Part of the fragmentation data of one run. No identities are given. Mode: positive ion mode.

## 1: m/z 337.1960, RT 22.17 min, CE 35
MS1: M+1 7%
         m/z         相対強度
-------------------------
     128.155            3
     132.001            4
     147.944            3
     157.144            3
     175.084           10
     188.139           18
     200.203            3
     202.900            6
     206.010          100
     216.965            3
     272.256           10
     281.240            7
     291.097           14
     309.209           15
     319.204           39
     320.282            4
     322.160            4
     328.840            5

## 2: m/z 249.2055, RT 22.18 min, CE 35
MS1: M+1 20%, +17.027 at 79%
         m/z         相対強度
-------------------------
     100.879            5
     114.874           28
     116.971           12
     161.010            4
     173.058          100
     174.981            9
     187.089            3
     189.189            3
     192.999            2
     202.919            6
     205.065            3
     212.896            3
     220.992            2
     230.981           30

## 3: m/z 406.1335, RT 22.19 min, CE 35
         m/z         相対強度
-------------------------
     181.025            6
     182.028           25
     227.029          100
     241.199           12
     243.923           10
     254.100            5
     255.932            4
     267.199            5
     272.207            4
     277.097            6
     303.220            5
     316.901            4
     338.255            6
     360.235            5
     364.353            5
     387.310           19
     388.086           14
     389.225            4

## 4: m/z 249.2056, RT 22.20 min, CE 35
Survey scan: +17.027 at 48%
         m/z         相対強度
-------------------------
     100.980            7
     114.936           29
     116.911           13
     126.974            3
     144.143            2
     160.987            4
     172.922          100
     175.080           10
     193.014            4
     202.902            3
     205.018            2
     206.975            2
     231.029           42

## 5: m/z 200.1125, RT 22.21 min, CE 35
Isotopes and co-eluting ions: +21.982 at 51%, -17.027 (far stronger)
         m/z         相対強度
-------------------------
      72.061            6
      80.961            7
      92.954            5
      96.045            4
      98.106           11
     112.128           13
     122.022            6
     139.888           11
     152.022            6
     153.981           22
     155.960            5
     157.093            5
     158.969           41
     164.120            6
     171.976           18
     182.112          100
     183.092           90
     191.207            5

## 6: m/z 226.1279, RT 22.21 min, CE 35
         m/z         相対強度
-------------------------
     162.860           10
     180.088            8
     184.937            2
     208.171           36
     208.794          100

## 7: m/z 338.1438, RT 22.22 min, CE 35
         m/z         相対強度
-------------------------
     129.988          100
     132.033           19
     176.176           16
     190.995           12
     201.946            3
     204.023            5
     206.056            6
     207.160           11
     208.821           18
     221.100            5
     284.328            4
     289.985            4
     291.283            9
     291.952           72
     293.276            9
     310.820            4
     320.270           20
     321.111            6

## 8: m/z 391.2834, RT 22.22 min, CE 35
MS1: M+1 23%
         m/z         相対強度
-------------------------
     149.018          100
     149.997           91
     167.113           23
     168.064           11
     211.162            8
     230.156            7
     244.067            7
     260.176            8
     263.113           12
     279.184           10
     279.938           21
     301.967            4
     333.081            4
     346.123           40
     347.122            7
     348.030            5
     361.175            3
     373.903           15

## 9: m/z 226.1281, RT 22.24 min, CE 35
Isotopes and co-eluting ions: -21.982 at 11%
         m/z         相対強度
-------------------------
     163.005           10
     180.025            4
     185.145            2
     208.165           37
     208.867          100

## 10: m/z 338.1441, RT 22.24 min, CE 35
         m/z         相対強度
-------------------------
     129.899          100
     132.043           14
     176.123            4
     191.020            9
     201.835            3
     206.039            3
     207.136           10
     209.117            8
     240.138            4
     249.184            3
     292.051           42
     296.284            3
     302.132            4
     319.380            6
     320.264           16
     321.254            4

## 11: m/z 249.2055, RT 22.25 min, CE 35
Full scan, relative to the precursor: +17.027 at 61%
         m/z         相対強度
-------------------------
     100.955            6
     114.849           26
     116.958           11
     122.880            2
     161.029            4
     172.950          100
     174.876           12
     189.211            4
     191.067            3
     193.098            3
     203.022            6
     212.965            3
     231.048           37

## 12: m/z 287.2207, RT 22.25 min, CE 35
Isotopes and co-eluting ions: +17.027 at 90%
         m/z         相対強度
-------------------------
     110.975            8
     125.058           12
     163.186            8
     175.018           34
     177.171           19
     187.039            7
     198.210            8
     199.252            9
     203.022           48
     206.040           13
     222.970           11
     225.145           28
     240.907           23
     242.235           11
     243.191            8
     269.211          100
     270.228           12
     271.123            8

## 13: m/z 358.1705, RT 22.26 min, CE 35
         m/z         相対強度
-------------------------
     105.972           10
     132.129            3
     147.932           10
     149.969            4
     160.132           13
     178.122           79
     196.158          100
     227.051           10
     228.984            6
     294.946            3
     296.285           14
     298.246           40
     312.230           13
     313.199            4
     314.170           14
     316.270            4
     339.738           36
     341.174            6

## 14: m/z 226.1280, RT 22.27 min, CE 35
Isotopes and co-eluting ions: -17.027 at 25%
         m/z         相対強度
-------------------------
     162.846           13
     180.100            4
     209.042          100

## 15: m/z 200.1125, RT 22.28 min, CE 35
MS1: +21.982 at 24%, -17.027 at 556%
         m/z         相対強度
-------------------------
      81.088            7
      82.873            4
      95.907            4
     110.074            4
     112.093            7
     122.054            5
     128.021            8
     130.073            5
     136.046           10
     139.058            4
     140.013            4
     151.979           13
     154.014           16
     158.852           50
     163.996            9
     172.064            6
     181.987           98
     183.040          100

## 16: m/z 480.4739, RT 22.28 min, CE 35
         m/z         相対強度
-------------------------
     138.052           13
     164.948           33
     182.004          100
     198.139           12
     227.080           12
     274.697           12
     308.211           14
     317.080           25
     317.939           36
     351.216           88
     369.778           12
     434.006           59
     435.480           29
     439.018           16
     444.316           17
     455.019           44
     462.199           58
     462.938           35

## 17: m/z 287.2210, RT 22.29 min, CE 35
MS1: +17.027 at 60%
         m/z         相対強度
-------------------------
     124.931           16
     171.138            9
     174.907           19
     187.073           11
     198.763           14
     202.233           15
     203.102           41
     206.138           13
     222.935           16
     225.017           29
     227.135            8
     241.101           11
     251.188           12
     259.318           11
     268.271           46
     269.231          100
     270.148           21
     272.095            6

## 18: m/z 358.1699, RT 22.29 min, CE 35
         m/z         相対強度
-------------------------
     132.012            4
     147.127            2
     148.080            9
     159.999            6
     178.113           64
     196.148           54
     294.821           10
     298.297           22
     312.270            3
     314.263            5
     321.731            2
     330.144            2
     340.422          100

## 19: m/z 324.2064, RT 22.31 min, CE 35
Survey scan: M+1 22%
         m/z         相対強度
-------------------------
     212.148            3
     268.161          100

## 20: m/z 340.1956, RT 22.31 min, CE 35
         m/z         相対強度
-------------------------
     131.163           12
     132.053          100
     162.932            8
     175.014            9
     235.893           10
     276.701            6
     283.116            9
     294.132           14
     294.980            9
     295.985           11
     296.805           11
     298.279           15
     304.281            7
     312.376           23
     317.077           16
     322.402           24
     323.187           17
     325.070            8

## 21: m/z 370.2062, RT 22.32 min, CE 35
         m/z         相対強度
-------------------------
     131.944          100
     153.093            4
     186.990            3
     188.004            4
     195.142            4
     208.233           29
     223.137            7
     265.259           11
     280.153           14
     308.258            5
     310.997           10
     324.189            8
     324.981            4
     326.965            7
     327.724           22
     352.386           53
     353.059            5
     353.854            4

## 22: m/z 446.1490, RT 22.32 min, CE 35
         m/z         相対強度
-------------------------
     151.976            7
     180.132            8
     212.963            9
     231.130            6
     247.144            4
     249.033           55
     270.982            8
     284.079           30
     296.296           10
     357.129           29
     373.139            6
     374.875           57
     392.998          100
     409.786            6
     410.830           79
     427.290            6
     428.316            5
     429.023            7

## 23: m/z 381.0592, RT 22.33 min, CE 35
         m/z         相対強度
-------------------------
     145.100            9
     184.061            7
     201.182            9
     218.811            8
     249.174          100
     251.282           11
     283.299            8
     291.063           13
     295.250            7
     299.223            6
     318.290            6
     334.983           12
     336.925            8
     338.286           11
     345.099           19
     346.293           10
     362.996           88
     376.425            6

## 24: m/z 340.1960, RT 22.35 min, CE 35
         m/z         相対強度
-------------------------
     127.060            5
     130.167            4
     132.105          100
     163.039            9
     209.061            5
     213.106           14
     236.053           11
     254.019            3
     275.985            5
     284.257            8
     293.996           12
     295.272            7
     297.159            6
     299.114            4
     304.720            6
     312.296           38
     322.088           28
     323.041           18

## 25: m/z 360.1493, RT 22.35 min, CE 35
         m/z         相対強度
-------------------------
     179.989            8
     193.115           12
     195.141            4
     196.047            4
     212.900            4
     264.210            2
     289.211            2
     297.186            8
     307.172            5
     313.996            6
     315.257            8
     316.048            7
     322.797            3
     323.918            7
     324.933           23
     341.365          100
     343.161           22

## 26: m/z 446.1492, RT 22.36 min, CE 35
         m/z         相対強度
-------------------------
     151.982           13
     179.977           11
     230.993           12
     248.867          100
     271.139            8
     284.117           30
     296.260            6
     314.245            7
     317.203            5
     356.891           18
     362.863            5
     374.919           50
     392.904           97
     409.770            5
     410.835           75
     428.161            8
     428.938           10
     430.009           11

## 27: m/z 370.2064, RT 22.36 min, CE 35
         m/z         相対強度
-------------------------
     132.096          100
     208.215            2
     242.108            5
     264.974            2
     306.207            2
     324.208            7
     326.177            5
     334.342            4
     339.395            4
     342.386            3
     352.279           34
     353.066            3

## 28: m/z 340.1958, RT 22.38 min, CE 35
         m/z         相対強度
-------------------------
     130.027            8
     132.033          100
     162.934           17
     209.056           12
     210.845            4
     222.790            5
     236.062           58
     237.223            4
     292.160            5
     294.251            9
     295.052            6
     296.200            8
     297.113            4
     298.243           13
     312.252           19
     316.989           16
     322.185           31
     323.240           13

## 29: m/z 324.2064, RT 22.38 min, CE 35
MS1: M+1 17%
         m/z         相対強度
-------------------------
     212.106            3
     268.127          100

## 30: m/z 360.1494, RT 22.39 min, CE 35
         m/z         相対強度
-------------------------
     105.884            6
     179.114            6
     196.127            7
     198.031           27
     212.084            3
     222.248            3
     227.956            6
     239.813            4
     256.746            3
     289.067            5
     295.314            3
     298.970           18
     300.745            3
     314.127            4
     324.854           25
     341.393          100
     342.286           19
     342.913           29

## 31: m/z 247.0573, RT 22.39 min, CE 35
         m/z         相対強度
-------------------------
     118.869            6
     120.997            6
     123.111            4
     133.990           15
     153.028            7
     155.120            4
     169.046            8
     172.118            6
     191.045            4
     201.117           22
     203.163            5
     204.971           18
     205.910            6
     218.940            5
     228.260           17
     229.132          100
     230.131            7
     232.075           17

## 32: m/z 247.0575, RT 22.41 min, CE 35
         m/z         相対強度
-------------------------
     118.125            4
     119.002            4
     126.956            4
     134.018           20
     156.061            4
     159.000           11
     171.793           10
     173.041            3
     185.110            6
     187.058           10
     199.233            4
     201.016           20
     204.075            4
     204.993            9
     219.163            7
     228.959          100
     229.942           10
     232.075           27

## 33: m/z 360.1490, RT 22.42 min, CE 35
         m/z         相対強度
-------------------------
     188.180            3
     196.037           19
     197.993           12
     215.201            5
     255.046            3
     289.136            4
     295.154            8
     297.721            6
     298.360            4
     301.107            3
     301.964            4
     313.818            4
     324.872           12
     331.871            6
     341.347          100
     342.383           61
     343.103            9
     353.260            3

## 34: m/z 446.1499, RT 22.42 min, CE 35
         m/z         相対強度
-------------------------
     180.003           13
     249.115           72
     284.096           16
     296.256            5
     312.746            5
     317.008            7
     341.278           16
     342.155            5
     356.891           23
     357.752            8
     374.315           10
     375.033           16
     392.951          100
     396.023            5
     400.370           11
     410.750           72
     427.339           10
     429.449            5

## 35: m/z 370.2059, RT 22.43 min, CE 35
         m/z         相対強度
-------------------------
     132.128          100
     155.097            3
     208.123           16
     261.252            3
     267.152            3
     268.104            6
     307.233            6
     310.373           12
     311.204            4
     314.995            4
     316.964            5
     326.213            8
     327.358            4
     328.361            6
     334.330            3
     342.665            8
     352.280           53
     361.932            3

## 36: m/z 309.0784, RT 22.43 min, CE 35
         m/z         相対強度
-------------------------
     130.015          100
     131.044            9
     170.065           14
     179.071           22
     188.063           19
     198.998           12
     202.973           26
     217.026            6
     220.930           27
     228.155            6
     234.157            5
     263.033           73
     270.803           15
     276.763           19
     280.790            5
     290.254            5
     291.130           25
     300.048           64

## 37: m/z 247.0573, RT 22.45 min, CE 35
         m/z         相対強度
-------------------------
      85.906            4
     121.060            5
     132.042            3
     134.063           20
     157.200            4
     158.834            5
     173.069            8
     176.924            7
     187.016            8
     189.233            3
     199.211            4
     201.050           13
     203.985            3
     205.044            9
     214.824            5
     228.203            8
     229.189          100
     232.112           23

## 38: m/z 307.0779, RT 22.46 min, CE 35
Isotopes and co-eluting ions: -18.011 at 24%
         m/z         相対強度
-------------------------
     129.929           88
     131.004            3
     161.980           26
     176.017            4
     179.022          100
     197.973           12
     205.912           21
     233.093           19
     235.018            3
     243.070            7
     245.080            3
     261.875           30
     266.964            2
     269.878            5
     289.085            7
     290.102           13
     298.761            9
     300.229            4

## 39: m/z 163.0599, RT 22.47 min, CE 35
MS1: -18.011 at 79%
         m/z         相対強度
-------------------------
      84.961            3
      88.945            4
     103.053            3
     106.967           21
     114.922            3
     117.014          100
     121.045            5
     126.975            5
     135.044           15
     144.993           51

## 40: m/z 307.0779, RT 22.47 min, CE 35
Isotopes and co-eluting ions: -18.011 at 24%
         m/z         相対強度
-------------------------
     129.948          100
     130.999            6
     170.075           11
     178.967           15
     180.052            7
     188.057           18
     202.893           32
     216.900            9
     220.935           28
     233.135            7
     262.972           83
     270.742           15
     276.859           16
     280.912            8
     290.230            5
     291.063           16
     300.366           97
     301.162            6

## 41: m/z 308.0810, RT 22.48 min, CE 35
         m/z         相対強度
-------------------------
     130.023          100
     131.115            4
     161.992           20
     176.135            3
     178.968           92
     198.049           15
     205.924           28
     233.027           17
     242.912            4
     245.221            4
     262.061           26
     266.898            4
     272.016            6
     277.176            4
     289.166            5
     290.018           19
     291.097            3
     300.128            3

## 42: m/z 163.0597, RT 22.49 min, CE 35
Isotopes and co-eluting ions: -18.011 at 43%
         m/z         相対強度
-------------------------
      85.037            3
      88.890            5
      98.888            4
     100.872            2
     102.889            4
     106.995           24
     115.003            3
     116.977          100
     118.910            3
     121.059           10
     127.042            7
     131.097            3
     134.945           23
     144.971           54

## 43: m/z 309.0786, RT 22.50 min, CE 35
         m/z         相対強度
-------------------------
     129.927          100
     131.006            7
     162.007            5
     169.971           10
     178.980           19
     180.030            5
     188.067           12
     198.887            6
     203.024           23
     216.913            5
     220.898           21
     228.154            5
     232.945            6
     263.019           60
     270.741           14
     276.749           22
     280.767            5
     291.105           19

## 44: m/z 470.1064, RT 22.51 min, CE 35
         m/z         相対強度
-------------------------
     276.043            9
     322.046            2
     335.954            4
     360.079            4
     378.133           18
     424.145          100

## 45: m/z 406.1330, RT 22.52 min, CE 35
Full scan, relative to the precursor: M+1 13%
         m/z         相対強度
-------------------------
     138.079            5
     179.943           15
     180.977           33
     182.117            3
     198.008            8
     224.203            5
     226.055            5
     227.075          100
     277.305            3
     288.903            5
     347.123            5
     357.979            5
     360.158           32
     361.040            6
     369.131            6
     370.384            6
     387.259            9
     388.230            7

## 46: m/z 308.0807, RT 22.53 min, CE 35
         m/z         相対強度
-------------------------
     129.953          100
     162.041           14
     179.019           76
     198.061           12
     205.862           21
     233.131           14
     242.736            5
     243.738           38
     245.159            4
     261.855           19
     275.852            9
     290.116           11
     291.113            2
     300.324            3

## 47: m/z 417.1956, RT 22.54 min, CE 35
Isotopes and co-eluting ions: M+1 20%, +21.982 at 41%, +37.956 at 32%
         m/z         相対強度
-------------------------
     123.060           29
     132.099           17
     139.014            6
     169.069          100
     225.018           11
     237.064            9
     247.188            6
     252.028            6
     257.046            8
     329.211            6
     335.385           17
     358.371            7
     371.351           16
     372.027           18
     378.777            6
     381.688            8
     388.794            8
     399.346           51

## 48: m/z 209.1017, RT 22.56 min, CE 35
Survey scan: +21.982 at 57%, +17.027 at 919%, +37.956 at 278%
         m/z         相対強度
-------------------------
      88.964            7
     102.981           10
     123.023           11
     133.141            5
     135.058           15
     137.073            7
     146.930            5
     149.151           11
     151.112           10
     152.952           10
     162.848           37
     168.099            9
     173.059           11
     181.132           29
     191.116          100
     192.147           18
     193.193           14
     194.212           21

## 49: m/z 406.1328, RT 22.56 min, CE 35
         m/z         相対強度
-------------------------
     130.127            7
     155.806            4
     180.184           11
     181.001           30
     182.124            6
     226.990          100
     256.831            5
     301.735           14
     316.112            8
     320.935            4
     326.194            6
     336.311            4
     359.654            4
     360.292            7
     361.259            6
     370.082            5
     382.715            6
     383.988            4

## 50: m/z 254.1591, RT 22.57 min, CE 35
         m/z         相対強度
-------------------------
      94.855            6
     138.090            4
     151.061           34
     152.090            3
     164.023            5
     176.152           15
     183.157            8
     191.907            6
     199.851            6
     205.882            8
     208.005           17
     213.039            8
     218.232           25
     219.120           61
     226.235           13
     231.050            5
     236.040           58
     236.779          100

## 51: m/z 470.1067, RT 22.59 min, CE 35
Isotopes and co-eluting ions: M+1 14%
         m/z         相対強度
-------------------------
     276.043            9
     322.008            3
     335.887            3
     360.124            5
     378.034           16
     423.999          100

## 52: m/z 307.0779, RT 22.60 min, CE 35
         m/z         相対強度
-------------------------
     130.012          100
     131.975           16
     145.142            4
     162.976            3
     174.865            3
     176.137           16
     201.019           12
     209.117            4
     228.138            3
     231.095            4
     243.757            4
     247.096            5
     261.070           60
     262.077            3
     271.149            4
     278.986            3
     289.157           38
     293.165            3

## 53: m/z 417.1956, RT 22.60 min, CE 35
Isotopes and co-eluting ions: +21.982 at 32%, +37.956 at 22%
         m/z         相対強度
-------------------------
     133.945           12
     169.042          100
     183.169           15
     252.292           12
     254.968           21
     265.774           16
     275.202           11
     299.154           15
     302.165           23
     309.241           13
     313.323           24
     329.051           33
     356.216           15
     358.028           37
     372.784           19
     381.362           14
     389.084           15
     399.449           34

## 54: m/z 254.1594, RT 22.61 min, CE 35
         m/z         相対強度
-------------------------
     151.042           22
     162.945            3
     176.097            4
     179.039            3
     192.119            4
     194.142            6
     194.987            4
     206.062            5
     208.149            8
     209.953           56
     211.077            5
     219.074           47
     225.973            7
     226.991            3
     231.193            4
     236.003           77
     236.800          100
     237.784            4

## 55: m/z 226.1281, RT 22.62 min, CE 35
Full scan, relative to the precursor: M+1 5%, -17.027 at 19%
         m/z         相対強度
-------------------------
     144.989            8
     162.932          100
     180.079           20
     209.760            4

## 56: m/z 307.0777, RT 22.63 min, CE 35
         m/z         相対強度
-------------------------
     130.005          100
     132.076           18
     144.855            8
     162.931            6
     164.088            4
     176.180           14
     190.195            4
     200.893           11
     219.021            7
     230.280            5
     231.098            6
     242.755           37
     260.941           72
     265.960            4
     271.133            8
     289.120           34
     291.145            4
     299.305            3

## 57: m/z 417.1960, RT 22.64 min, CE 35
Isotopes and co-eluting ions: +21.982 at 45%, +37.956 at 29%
         m/z         相対強度
-------------------------
     123.060           10
     169.047          100
     227.205            9
     239.112            5
     254.303            6
     255.124           20
     271.262            5
     273.210            7
     311.375            5
     312.708            5
     319.203            9
     330.654            7
     355.365            9
     370.868            8
     381.313            7
     398.699           45
     399.340           37
     400.279           16

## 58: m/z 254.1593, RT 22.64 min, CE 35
         m/z         相対強度
-------------------------
     147.956            6
     150.110           13
     151.076           25
     164.912            6
     183.153            6
     191.937           11
     194.084            7
     197.092            7
     206.127           22
     207.959           15
     209.081           13
     210.077           39
     213.085            9
     218.072           25
     219.027           65
     226.172           13
     236.016          100
     236.983           74

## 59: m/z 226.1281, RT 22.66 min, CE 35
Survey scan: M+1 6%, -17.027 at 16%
         m/z         相対強度
-------------------------
     162.875           10
     208.764          100

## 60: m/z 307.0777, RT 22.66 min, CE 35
         m/z         相対強度
-------------------------
     130.020          100
     132.135            7
     163.998            5
     172.158            2
     176.118           18
     191.132            2
     201.059            5
     208.875           14
     219.055            5
     234.996            3
     247.193            7
     251.094            2
     260.896           46
     270.969           11
     278.203            3
     279.156            3
     288.184            5
     289.133           33

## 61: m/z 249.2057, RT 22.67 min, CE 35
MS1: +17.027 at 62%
         m/z         相対強度
-------------------------
     100.941            6
     114.997           25
     116.889           16
     123.030            4
     143.985            3
     160.874            4
     162.988            2
     171.925            3
     173.000          100
     174.872           10
     202.997            4
     204.932            3
     221.044            4
     231.060           26

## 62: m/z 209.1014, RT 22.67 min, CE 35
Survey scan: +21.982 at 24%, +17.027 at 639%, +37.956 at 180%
         m/z         相対強度
-------------------------
     103.034            6
     134.964            7
     149.090            7
     150.958           17
     162.986           35
     164.147            4
     165.099            8
     168.085           13
     173.052            7
     178.940            6
     180.177            4
     181.113           22
     185.871            6
     190.994          100
     192.066           13
     193.063           16
     194.100           44
     199.862            8

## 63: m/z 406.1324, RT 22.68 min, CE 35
         m/z         相対強度
-------------------------
     165.104            3
     180.096            7
     181.067           34
     184.010            2
     226.925          100
     233.136            8
     244.153            4
     308.303            4
     309.320            3
     309.980            5
     317.937            4
     343.406            3
     360.007           23
     361.274           10
     362.816            2
     387.434           21
     388.382           21
     389.103            6

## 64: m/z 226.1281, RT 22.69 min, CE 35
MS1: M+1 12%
         m/z         相対強度
-------------------------
     144.985            6
     162.995          100
     180.002           19

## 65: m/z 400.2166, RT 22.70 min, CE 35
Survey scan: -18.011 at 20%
         m/z         相対強度
-------------------------
     132.003          100
     135.971            2
     221.034            2
     268.237            4
     268.971            5
     353.875            2
     381.665            6
     383.295            3

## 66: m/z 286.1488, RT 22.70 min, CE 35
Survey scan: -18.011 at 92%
         m/z         相対強度
-------------------------
     107.029           18
     122.935           11
     124.047           23
     147.027           10
     155.056            6
     169.161            6
     171.171           13
     184.822            4
     197.105            4
     213.033            5
     225.216           18
     243.226           13
     244.088            6
     256.247            8
     258.060            6
     259.038            4
     268.327           87
     269.002          100

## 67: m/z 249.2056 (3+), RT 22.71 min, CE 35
         m/z         相対強度
-------------------------
     100.965            5
     114.932           29
     117.011            9
     158.937            2
     173.035          100
     175.040            6
     193.110            4
     203.172            3
     231.094           21

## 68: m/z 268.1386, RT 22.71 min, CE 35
         m/z         相対強度
-------------------------
     105.140           14
     135.020           16
     136.065           31
     138.081            9
     149.939           22
     151.014           13
     169.875           64
     182.008           20
     211.027            8
     211.964            9
     222.062           58
     223.279           27
     240.195           20
     249.263           23
     250.228          100
     251.080           45
     253.098            8
     258.775            8

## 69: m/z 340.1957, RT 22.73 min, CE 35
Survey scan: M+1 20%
         m/z         相対強度
-------------------------
     132.000          100
     144.925            8
     162.996           22
     175.100            7
     189.156            4
     191.902            7
     199.944            4
     208.817           16
     211.033            3
     235.903           81
     283.311            5
     294.134            6
     296.091           19
     304.334            3
     312.301           18
     317.016           35
     321.767           15
     323.205            8

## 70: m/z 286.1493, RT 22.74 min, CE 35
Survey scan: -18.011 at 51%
         m/z         相対強度
-------------------------
     106.952            7
     122.962           10
     123.973           17
     154.010            5
     169.071            6
     174.931            8
     185.228            4
     195.210            5
     197.027            5
     211.760            4
     226.155           10
     240.104            8
     241.066            6
     257.999            8
     268.299          100
     268.967           51
     271.033            6
     284.118            4

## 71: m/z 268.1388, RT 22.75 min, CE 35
         m/z         相対強度
-------------------------
      97.047           17
     135.916           33
     151.027           36
     163.027           25
     165.147           11
     170.057           66
     182.017           32
     208.200           18
     208.927           70
     209.880           23
     222.061           62
     223.097           29
     231.042           12
     233.126           15
     240.071           19
     249.130           43
     250.045          100
     250.963           77

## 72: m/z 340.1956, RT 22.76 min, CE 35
         m/z         相対強度
-------------------------
     126.938            4
     132.078           94
     144.946            8
     162.865           19
     175.010            5
     198.134            3
     209.002            6
     212.956            9
     236.141          100
     259.291            8
     271.150            3
     280.828            4
     294.198           18
     296.005           11
     298.266           14
     317.039           36
     322.135           42
     323.100           15

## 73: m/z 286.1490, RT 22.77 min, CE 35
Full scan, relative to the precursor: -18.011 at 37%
         m/z         相対強度
-------------------------
     106.990           20
     123.110            3
     123.899           11
     155.138            6
     156.082            5
     168.963            5
     210.970            6
     225.030            4
     239.794            3
     243.237            6
     244.090            8
     258.247           10
     259.123            4
     268.237          100
     269.033           75
     270.105            5
     271.078            7
     278.041            4

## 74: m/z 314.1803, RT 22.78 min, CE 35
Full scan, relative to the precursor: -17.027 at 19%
         m/z         相対強度
-------------------------
     107.010           32
     132.054           20
     134.940            9
     183.059            8
     253.151            3
     254.288            3
     260.872            3
     268.319           18
     269.091           33
     279.024           20
     290.793            6
     295.683           16
     296.343          100
     297.056           30
     300.211            3
     304.780            3

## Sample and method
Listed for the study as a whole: Petroselinum crispum, blank sample
Instrument: LTQ-FT (Thermo Fisher Scientific)
Sample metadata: organism: Petroselinum crispum; treatment: greenhouse grown, 34S labeled; cultivar: Paramount; tissue: shoot
Title: LC-MS analysis of parsley
Repository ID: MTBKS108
